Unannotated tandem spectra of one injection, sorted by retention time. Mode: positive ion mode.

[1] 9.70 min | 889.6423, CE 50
strong (>30%): 96.0928 177.2521 554.9977

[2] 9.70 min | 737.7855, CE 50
strong (>30%): 261.0877
medium (5-30%): 262.0906
weak (<5%): 157.1334

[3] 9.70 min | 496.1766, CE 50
strong (>30%): 63.0935 201.9081 207.0842 408.9425 424.4524

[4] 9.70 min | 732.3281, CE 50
strong (>30%): 100.0408 135.0511 155.4308 167.5475 537.2202

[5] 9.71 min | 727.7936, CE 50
strong (>30%): 94.2552 104.1865 106.9997 263.4450 418.9513

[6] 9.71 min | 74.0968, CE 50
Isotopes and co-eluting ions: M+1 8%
strong (>30%): 74.0964
medium (5-30%): 46.0651
weak (<5%): 56.0494 57.0336

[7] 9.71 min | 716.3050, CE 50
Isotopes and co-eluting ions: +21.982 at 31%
strong (>30%): 239.1059 240.1089 241.1019
medium (5-30%): 88.0756 131.1182 132.1218 152.0383 242.1053 560.2036
weak (<5%): 211.0903

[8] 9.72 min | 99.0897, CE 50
strong (>30%): 54.5190 56.7677 96.3517 99.0920

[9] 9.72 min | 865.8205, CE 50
strong (>30%): 261.0876 611.8479 694.5376 710.6501

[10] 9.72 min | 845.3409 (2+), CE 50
strong (>30%): 239.1058 261.0879 436.7916 963.5244 1083.9349

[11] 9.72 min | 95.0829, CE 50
strong (>30%): 40.4909 54.0338 55.9205 58.7929

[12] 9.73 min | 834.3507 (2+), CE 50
strong (>30%): 239.1060

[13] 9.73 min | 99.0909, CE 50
strong (>30%): 65.3239 83.0259 99.0916

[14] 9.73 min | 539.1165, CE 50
strong (>30%): 301.0191
medium (5-30%): 97.0763 128.0949 270.9743 299.0039 342.0438 539.1187
weak (<5%): 61.9092

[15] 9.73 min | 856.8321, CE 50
strong (>30%): 217.9197 239.1073 261.0869 625.4048

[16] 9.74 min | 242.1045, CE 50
strong (>30%): 70.0651 82.8744 84.0807 88.0754 97.0773 131.1180

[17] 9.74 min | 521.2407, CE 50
strong (>30%): 105.0540 180.1134 283.0690 286.0435 314.3722 399.1848 440.6884

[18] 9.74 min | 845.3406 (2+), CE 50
strong (>30%): 193.5676 228.4243 239.1053 261.0876 334.6079 340.6151 655.2858 960.2015 1105.4088 1111.3771

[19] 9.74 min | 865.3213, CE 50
strong (>30%): 261.0880 277.0620
medium (5-30%): 121.1604 135.4103 144.2946 151.3628 159.4795 240.7039 283.3802

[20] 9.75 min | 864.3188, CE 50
strong (>30%): 261.0869 277.0622
medium (5-30%): 393.6527 820.9524

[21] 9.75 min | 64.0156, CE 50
strong (>30%): 40.4589 45.4713 58.7719

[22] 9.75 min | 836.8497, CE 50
strong (>30%): 107.0429 131.1188 239.1062 240.1105 241.1029 577.6905 626.5648
medium (5-30%): 741.8470

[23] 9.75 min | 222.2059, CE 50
strong (>30%): 56.0836 111.9209 113.1031

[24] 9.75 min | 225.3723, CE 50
strong (>30%): 52.5886 56.4249 58.0652 65.0937 75.4856 82.9121

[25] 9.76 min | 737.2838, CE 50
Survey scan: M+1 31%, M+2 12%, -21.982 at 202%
strong (>30%): 261.0878
weak (<5%): 157.1335

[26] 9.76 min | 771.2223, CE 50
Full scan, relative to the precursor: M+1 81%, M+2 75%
strong (>30%): 295.0255
medium (5-30%): 336.0526 533.1244
weak (<5%): 293.0107

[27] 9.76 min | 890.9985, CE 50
strong (>30%): 138.2881 299.7489 612.9352 635.4873

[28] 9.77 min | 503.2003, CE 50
strong (>30%): 247.0917
medium (5-30%): 58.0590 114.0722 239.1055 263.0844 265.1055

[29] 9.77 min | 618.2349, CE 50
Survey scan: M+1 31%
strong (>30%): 65.9506 104.1548 105.3748 166.2851 201.6048 261.0889 301.5435 594.7377

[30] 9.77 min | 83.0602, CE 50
strong (>30%): 42.0338
medium (5-30%): 83.0603

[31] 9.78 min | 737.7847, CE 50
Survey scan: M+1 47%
strong (>30%): 261.0878
medium (5-30%): 262.0904

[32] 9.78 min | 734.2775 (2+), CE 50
strong (>30%): 239.1060 277.0537 515.1514
medium (5-30%): 200.1306 283.8060 295.0646 457.1204 516.1523 1283.1945 1397.1086

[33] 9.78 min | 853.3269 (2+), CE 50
strong (>30%): 239.1061 277.0602
medium (5-30%): 157.2665 515.1530 577.4925 1388.3846 1661.8033

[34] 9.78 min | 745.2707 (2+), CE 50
strong (>30%): 261.0886 277.0625 635.1655 1441.6035

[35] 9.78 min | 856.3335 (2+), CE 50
strong (>30%): 261.0884
medium (5-30%): 157.5329 166.7811 405.1690 872.2070 983.6981

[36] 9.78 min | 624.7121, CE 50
strong (>30%): 96.5092 145.3019

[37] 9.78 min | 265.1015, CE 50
strong (>30%): 247.0918
medium (5-30%): 61.3805 85.8084 91.3966 114.0720 150.8150

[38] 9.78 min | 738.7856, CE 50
strong (>30%): 261.0877 262.0907
medium (5-30%): 263.0843
weak (<5%): 157.1332

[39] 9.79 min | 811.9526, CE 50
strong (>30%): 86.9943 104.0347 104.0684 186.9976

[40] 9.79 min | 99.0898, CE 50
strong (>30%): 40.6943 60.7857 99.0912

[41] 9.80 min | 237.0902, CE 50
strong (>30%): 50.3147 94.3001 97.0759 128.0944 153.1199 228.4338

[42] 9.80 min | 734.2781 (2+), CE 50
strong (>30%): 239.1069 277.0539 515.1521
medium (5-30%): 278.0565 347.4372 579.0745

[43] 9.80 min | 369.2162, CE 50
strong (>30%): 64.0906 94.9855 131.1181 270.0383

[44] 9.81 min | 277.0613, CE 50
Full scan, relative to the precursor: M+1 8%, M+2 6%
strong (>30%): 277.0615
weak (<5%): 71.0649

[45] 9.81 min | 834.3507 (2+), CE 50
strong (>30%): 202.7545 239.1068 384.0088 459.8435 503.5456 1164.6949

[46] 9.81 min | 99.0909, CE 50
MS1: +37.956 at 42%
strong (>30%): 57.6017 71.0722

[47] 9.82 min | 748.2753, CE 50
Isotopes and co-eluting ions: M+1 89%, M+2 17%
strong (>30%): 261.0879 283.0702
medium (5-30%): 80.9352 114.9512 323.0636 534.8777 709.1480

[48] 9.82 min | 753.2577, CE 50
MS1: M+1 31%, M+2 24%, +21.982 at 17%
strong (>30%): 277.0599
medium (5-30%): 295.0640 515.1524
weak (<5%): 318.0805

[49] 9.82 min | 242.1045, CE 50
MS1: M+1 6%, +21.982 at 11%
strong (>30%): 242.1054
medium (5-30%): 70.0657 71.0684 74.0222 88.0759 89.0791 100.0953 131.1179 132.1214 162.8228

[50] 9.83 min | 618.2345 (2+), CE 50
strong (>30%): 261.0880 807.7018

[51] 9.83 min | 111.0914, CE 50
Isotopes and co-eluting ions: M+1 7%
strong (>30%): 111.0916
medium (5-30%): 70.0651

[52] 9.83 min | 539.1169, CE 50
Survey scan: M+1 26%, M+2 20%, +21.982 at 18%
strong (>30%): 244.9468 301.0196
medium (5-30%): 99.9346 335.1497

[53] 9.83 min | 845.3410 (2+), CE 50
strong (>30%): 174.7072 201.3857 332.2826 683.4069 742.4556 787.9778

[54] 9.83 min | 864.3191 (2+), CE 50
strong (>30%): 152.3647 261.0909 430.7290

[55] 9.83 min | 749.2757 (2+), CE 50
strong (>30%): 161.0402 238.5533 261.0863 270.2291 599.1054 904.3588 912.4520 1003.2213 1154.7336 1400.2496

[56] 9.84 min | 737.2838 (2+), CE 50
strong (>30%): 261.0879

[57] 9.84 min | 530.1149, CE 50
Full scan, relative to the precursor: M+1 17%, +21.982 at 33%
strong (>30%): 77.9988 201.9707 262.0063 304.7602 468.2433

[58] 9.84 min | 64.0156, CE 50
strong (>30%): 47.8414 51.4010

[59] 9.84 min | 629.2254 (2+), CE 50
strong (>30%): 255.6746 768.2935 1005.0626 1074.9409

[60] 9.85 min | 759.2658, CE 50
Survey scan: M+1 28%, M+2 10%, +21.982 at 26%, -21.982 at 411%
strong (>30%): 283.0700 284.0733
medium (5-30%): 94.6817 109.3026 135.5370 170.4980 281.2505 357.6238

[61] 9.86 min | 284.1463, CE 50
strong (>30%): 239.1061
medium (5-30%): 131.1184 240.1094

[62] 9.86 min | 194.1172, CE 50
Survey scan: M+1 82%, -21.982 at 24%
strong (>30%): 58.0652 135.0438 194.1175
medium (5-30%): 57.0279 107.0495

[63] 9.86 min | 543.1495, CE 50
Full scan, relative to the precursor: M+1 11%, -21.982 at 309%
strong (>30%): 283.0699

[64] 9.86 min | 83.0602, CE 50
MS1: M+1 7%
strong (>30%): 42.0338
medium (5-30%): 83.0603

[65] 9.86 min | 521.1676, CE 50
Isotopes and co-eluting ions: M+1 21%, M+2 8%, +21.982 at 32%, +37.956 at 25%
strong (>30%): 63.5406 94.7536 105.9394 181.2659 283.0707 284.0696

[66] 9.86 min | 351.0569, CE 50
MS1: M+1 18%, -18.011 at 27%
strong (>30%): 283.0711
medium (5-30%): 56.3938 62.1288 84.1276 84.7852 116.2632 208.5811

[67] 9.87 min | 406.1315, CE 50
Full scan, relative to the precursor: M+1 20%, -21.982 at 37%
strong (>30%): 406.1299
medium (5-30%): 62.9212 102.9903 193.8380 240.8799 376.1559

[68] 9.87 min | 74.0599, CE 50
strong (>30%): 46.0651
medium (5-30%): 74.0603

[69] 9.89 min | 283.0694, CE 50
strong (>30%): 239.1062 283.0699
medium (5-30%): 54.0766 94.8853 131.1182

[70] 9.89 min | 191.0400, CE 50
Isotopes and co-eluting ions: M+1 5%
strong (>30%): 173.0305 191.0397
medium (5-30%): 88.8979 105.0885 123.0409

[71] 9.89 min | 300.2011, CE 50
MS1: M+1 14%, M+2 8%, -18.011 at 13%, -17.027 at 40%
strong (>30%): 51.4796 101.6259 295.1963

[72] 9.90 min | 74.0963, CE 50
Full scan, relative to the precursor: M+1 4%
strong (>30%): 74.0964
medium (5-30%): 46.0651

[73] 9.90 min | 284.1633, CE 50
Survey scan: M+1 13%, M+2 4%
strong (>30%): 53.0215 122.9388 203.8105 239.1065

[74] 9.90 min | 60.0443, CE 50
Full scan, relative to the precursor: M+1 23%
strong (>30%): 43.0178 60.0443
weak (<5%): 42.0337

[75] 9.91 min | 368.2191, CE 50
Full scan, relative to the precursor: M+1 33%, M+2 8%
strong (>30%): 64.3192 68.4733 95.1333 109.5839

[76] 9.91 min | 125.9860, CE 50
strong (>30%): 108.0440
medium (5-30%): 50.6501 62.8488

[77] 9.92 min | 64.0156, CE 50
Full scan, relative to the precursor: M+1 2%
strong (>30%): 44.9015 48.0219 57.6623

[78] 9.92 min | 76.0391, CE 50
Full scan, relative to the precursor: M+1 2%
strong (>30%): 76.0395
medium (5-30%): 61.2365 67.6339

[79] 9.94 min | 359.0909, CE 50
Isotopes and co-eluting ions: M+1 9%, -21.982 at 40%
strong (>30%): 191.0401
medium (5-30%): 52.5223 66.7041
weak (<5%): 64.1134 131.1375 168.6770

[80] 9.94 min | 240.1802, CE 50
strong (>30%): 70.0653 89.0797 131.1182 132.1215

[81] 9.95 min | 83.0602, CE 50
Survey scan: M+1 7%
strong (>30%): 42.0338
medium (5-30%): 83.0603

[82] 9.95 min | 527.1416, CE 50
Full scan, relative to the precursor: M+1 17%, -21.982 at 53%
strong (>30%): 191.0402
medium (5-30%): 65.5226 132.6887 149.8679 204.6706 211.4736

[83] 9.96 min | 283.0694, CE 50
strong (>30%): 239.1060 283.0695
medium (5-30%): 59.0063 77.0282 115.1024

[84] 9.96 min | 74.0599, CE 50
strong (>30%): 46.0650
medium (5-30%): 74.0601

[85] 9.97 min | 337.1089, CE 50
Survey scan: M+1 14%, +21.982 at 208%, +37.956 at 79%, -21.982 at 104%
strong (>30%): 55.7534 58.1106 66.3094 191.0400 197.6984 315.7265

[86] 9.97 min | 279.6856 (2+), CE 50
strong (>30%): 150.1806 156.9732 173.2287 206.1520 218.0446 279.6895 297.8694

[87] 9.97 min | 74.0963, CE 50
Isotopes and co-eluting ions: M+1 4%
strong (>30%): 74.0964
medium (5-30%): 46.0650

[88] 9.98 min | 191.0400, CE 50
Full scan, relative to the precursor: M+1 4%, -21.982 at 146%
strong (>30%): 191.0404
medium (5-30%): 46.0172 62.9817 69.0903 114.0808 173.0300

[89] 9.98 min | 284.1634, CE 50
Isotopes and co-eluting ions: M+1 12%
strong (>30%): 54.4099 95.2596 162.3285 214.2028 239.1058

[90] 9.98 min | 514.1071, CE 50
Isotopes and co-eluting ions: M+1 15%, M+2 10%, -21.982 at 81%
strong (>30%): 59.0572 157.1901 168.9445 195.9927 196.9741 240.0461 240.9894 324.0498 369.0434

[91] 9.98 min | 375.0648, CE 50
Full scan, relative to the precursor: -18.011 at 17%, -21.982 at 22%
strong (>30%): 71.8897 98.4336 180.2795 207.0147
medium (5-30%): 110.1423

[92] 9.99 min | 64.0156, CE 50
strong (>30%): 40.6313 42.7727 44.1120 44.8123 47.5952 49.8526 57.0069 59.1363 61.1069 62.0543

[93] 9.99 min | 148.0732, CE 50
strong (>30%): 84.0443 85.0475 131.0535

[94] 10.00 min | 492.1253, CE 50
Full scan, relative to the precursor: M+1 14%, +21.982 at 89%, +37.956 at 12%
strong (>30%): 53.3580 53.4123 61.8364 475.5281

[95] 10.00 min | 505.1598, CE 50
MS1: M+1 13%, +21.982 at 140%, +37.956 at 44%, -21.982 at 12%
strong (>30%): 103.1419 246.8573

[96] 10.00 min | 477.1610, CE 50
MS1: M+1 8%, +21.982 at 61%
strong (>30%): 66.7618 76.8629 81.8189 87.6861 118.4223 185.0252 198.6297 239.1074 247.5098 334.5620

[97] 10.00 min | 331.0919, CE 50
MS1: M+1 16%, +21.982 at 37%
strong (>30%): 124.0073 142.0178 165.0340 185.0233 203.0346 226.0508 268.8897
medium (5-30%): 78.0249 95.0487 99.0412

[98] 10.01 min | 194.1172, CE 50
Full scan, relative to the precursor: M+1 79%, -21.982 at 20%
strong (>30%): 135.0441 194.1173
medium (5-30%): 58.0650 94.0303 107.0493

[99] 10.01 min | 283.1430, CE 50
strong (>30%): 93.0667 239.1064
medium (5-30%): 89.0598

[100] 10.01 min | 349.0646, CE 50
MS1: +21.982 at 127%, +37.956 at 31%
strong (>30%): 116.0007 159.0064 200.0333
medium (5-30%): 151.1062 160.8782 318.1582 322.3124

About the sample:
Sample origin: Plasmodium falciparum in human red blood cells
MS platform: Thermo Orbitrap Exploris 240
Dose: 41 µM
Health: infected
Strain: PfD7-GFP
Material: red blood cells
Time: 8 h
Run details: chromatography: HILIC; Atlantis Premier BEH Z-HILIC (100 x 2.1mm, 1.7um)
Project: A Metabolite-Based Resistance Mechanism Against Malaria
